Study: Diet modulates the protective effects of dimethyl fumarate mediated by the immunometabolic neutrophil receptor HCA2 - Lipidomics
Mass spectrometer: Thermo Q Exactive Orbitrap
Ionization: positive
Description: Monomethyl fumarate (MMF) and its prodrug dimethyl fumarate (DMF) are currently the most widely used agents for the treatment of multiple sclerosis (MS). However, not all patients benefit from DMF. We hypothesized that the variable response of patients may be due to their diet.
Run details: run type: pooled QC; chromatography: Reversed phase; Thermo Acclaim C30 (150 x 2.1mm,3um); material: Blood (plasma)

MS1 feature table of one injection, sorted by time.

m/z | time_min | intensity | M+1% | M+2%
759.588 | 18.73 | 6.9e6 | 46 | 20
549.487 | 18.73 | 6.1e6 | 37 | -
1277.353 | 18.73 | 2.0e6 | 107 | 63
897.750 | 18.73 | 1.5e6 | 54 | -
1142.367 | 18.73 | 1.4e6 | - | -
918.811 | 18.73 | 9.7e5 | 46 | -
1507.217 | 18.73 | 9.1e5 | - | -
1015.565 | 18.73 | 8.8e5 | - | -
1540.270 | 18.73 | 8.4e5 | 85 | -
717.546 | 18.73 | 8.4e5 | - | -
871.734 | 18.73 | 8.3e5 | 54 | -
828.593 | 18.73 | 8.0e5 | - | -
892.792 | 18.73 | 7.9e5 | 67 | -
923.764 | 18.73 | 7.9e5 | 68 | -
1566.287 | 18.73 | 7.1e5 | 124 | -
1616.303 | 18.73 | 6.4e5 | 115 | 106
1482.212 | 18.73 | 6.0e5 | - | -
883.770 | 18.73 | 4.8e5 | - | -
845.661 | 18.78 | 3.0e6 | 57 | -
524.475 | 18.78 | 2.4e6 | - | -
1592.301 | 18.78 | 1.8e6 | 82 | -
465.393 | 18.78 | 1.1e6 | 40 | -
1354.202 | 18.78 | 8.0e5 | 83 | -
755.696 | 18.78 | 4.9e5 | - | -
1490.255 | 18.82 | 7.5e6 | 101 | 46
884.733 | 18.82 | 9.6e5 | 55 | -
1485.298 | 18.82 | 8.5e5 | 84 | -
597.486 | 18.82 | 6.9e5 | - | -
1130.870 | 18.82 | 2.7e5 | - | -
547.471 | 18.87 | 1.0e7 | 39 | -
519.440 | 18.87 | 8.5e6 | 37 | -
1516.271 | 18.87 | 3.8e6 | 104 | -
814.691 | 18.87 | 2.6e6 | 67 | -
1694.347 | 18.87 | 2.2e6 | 86 | 54
819.645 | 18.87 | 1.5e6 | 63 | -
636.664 | 18.87 | 1.2e6 | 58 | -
1642.317 | 18.87 | 1.1e6 | 113 | -
1744.365 | 18.87 | 1.1e6 | 126 | -
1693.334 | 18.87 | 9.4e5 | - | -
577.518 | 18.87 | 9.0e5 | 47 | -
